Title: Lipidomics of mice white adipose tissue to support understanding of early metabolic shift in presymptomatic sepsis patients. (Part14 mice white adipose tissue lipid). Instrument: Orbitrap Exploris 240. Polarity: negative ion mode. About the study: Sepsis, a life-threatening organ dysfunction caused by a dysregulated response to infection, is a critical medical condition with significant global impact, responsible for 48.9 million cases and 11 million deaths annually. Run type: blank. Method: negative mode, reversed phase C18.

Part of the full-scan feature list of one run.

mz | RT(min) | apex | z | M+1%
437.892 | 21.00 | 4.4e4 | - | -
645.855 | 21.00 | 4.3e4 | - | -
528.853 | 21.00 | 3.8e4 | - | -
815.791 | 21.00 | 3.4e4 | - | -
612.896 | 21.01 | 6.0e4 | - | -
914.790 | 21.01 | 5.9e4 | - | -
591.837 | 21.01 | 5.9e4 | - | -
1045.758 | 21.01 | 5.6e4 | - | -
896.753 | 21.01 | 5.5e4 | - | -
840.787 | 21.02 | 6.0e4 | - | -
637.833 | 21.02 | 5.9e4 | - | -
1053.773 | 21.02 | 5.8e4 | - | -
954.769 | 21.02 | 5.7e4 | - | -
1048.764 | 21.02 | 5.7e4 | - | -
856.765 | 21.02 | 5.4e4 | - | -
784.831 | 21.02 | 5.0e4 | - | -
868.794 | 21.02 | 4.9e4 | - | -
614.894 | 21.02 | 4.6e4 | - | -
1022.755 | 21.02 | 4.4e4 | - | -
766.849 | 21.03 | 5.8e4 | - | -
347.003 | 21.03 | 5.3e4 | - | -
748.870 | 21.03 | 5.3e4 | - | -
404.881 | 21.03 | 4.6e4 | - | -
216.937 | 21.03 | 4.0e4 | - | -
227.494 | 21.04 | 6.0e4 | - | -
851.824 | 21.04 | 5.8e4 | - | -
980.776 | 21.04 | 5.8e4 | - | -
476.921 | 21.04 | 5.6e4 | - | -
396.891 | 21.05 | 5.5e4 | - | -
523.849 | 21.05 | 5.1e4 | - | -
962.791 | 21.05 | 4.7e4 | - | -
475.886 | 21.05 | 4.0e4 | - | -
395.908 | 21.05 | 3.2e4 | - | -
504.867 | 21.06 | 6.0e4 | - | -
610.827 | 21.06 | 5.6e4 | - | -
838.788 | 21.06 | 5.3e4 | - | -
411.881 | 21.06 | 5.2e4 | - | -
839.856 | 21.06 | 5.2e4 | - | -
746.802 | 21.06 | 4.9e4 | - | -
864.787 | 21.06 | 4.7e4 | - | -
1110.736 | 21.06 | 4.1e4 | - | -
275.906 | 21.06 | 3.2e4 | - | -
326.904 | 21.07 | 4.6e4 | - | -
379.920 | 21.07 | 4.0e4 | - | -
203.060 | 21.07 | 3.3e4 | - | -
604.810 | 21.07 | 3.2e4 | - | -
796.800 | 21.08 | 6.0e4 | - | -
818.791 | 21.08 | 5.4e4 | - | -
445.845 | 21.08 | 4.3e4 | - | -
721.795 | 21.08 | 3.5e4 | - | -
770.802 | 21.10 | 4.8e4 | - | -
858.771 | 21.10 | 4.3e4 | - | -
630.873 | 21.10 | 3.4e4 | - | -
569.846 | 21.11 | 5.5e4 | - | -
910.782 | 21.11 | 4.1e4 | - | -
200.859 | 21.11 | 3.3e4 | - | -
201.941 | 21.11 | 3.3e4 | - | -
202.940 | 21.11 | 3.2e4 | - | -
968.747 | 21.11 | 2.8e4 | - | -
952.235 | 21.11 | 2.7e4 | - | -
854.771 | 21.12 | 5.2e4 | - | -
699.805 | 21.12 | 3.4e4 | - | -
595.121 | 21.12 | 2.9e4 | - | -
634.827 | 21.13 | 6.0e4 | - | -
222.878 | 21.13 | 3.1e4 | - | -
650.807 | 21.14 | 5.0e4 | - | -
916.739 | 21.14 | 4.7e4 | - | -
563.833 | 21.14 | 3.8e4 | - | -
561.888 | 21.14 | 3.5e4 | - | -
984.726 | 21.14 | 3.5e4 | - | -
236.929 | 21.15 | 6.0e4 | - | -
416.847 | 21.15 | 5.9e4 | - | -
204.940 | 21.15 | 5.8e4 | - | -
484.834 | 21.15 | 5.3e4 | - | -
342.825 | 21.15 | 5.1e4 | - | -
412.809 | 21.15 | 4.2e4 | - | -
686.774 | 21.15 | 4.2e4 | - | -
222.028 | 21.15 | 3.8e4 | - | -
878.215 | 21.15 | 3.5e4 | - | -
232.922 | 21.15 | 3.3e4 | - | -
297.047 | 21.15 | 3.3e4 | - | -
614.793 | 21.15 | 3.2e4 | - | -
497.865 | 21.15 | 2.9e4 | - | -
951.234 | 21.15 | 2.5e4 | - | -
206.942 | 21.15 | 2.5e4 | - | -
900.758 | 21.15 | 2.4e4 | - | -
786.778 | 21.16 | 5.7e4 | - | -
764.783 | 21.16 | 4.0e4 | - | -
932.714 | 21.16 | 3.3e4 | - | -
761.777 | 21.16 | 3.0e4 | - | -
820.801 | 21.16 | 2.8e4 | - | -
790.783 | 21.17 | 4.7e4 | - | -
566.838 | 21.17 | 4.6e4 | - | -
696.797 | 21.17 | 4.0e4 | - | -
536.823 | 21.17 | 3.0e4 | - | -
606.878 | 21.17 | 2.8e4 | - | -
705.760 | 21.17 | 2.6e4 | - | -
525.865 | 21.17 | 2.5e4 | - | -
780.764 | 21.18 | 4.6e4 | - | -
631.819 | 21.18 | 4.6e4 | - | -
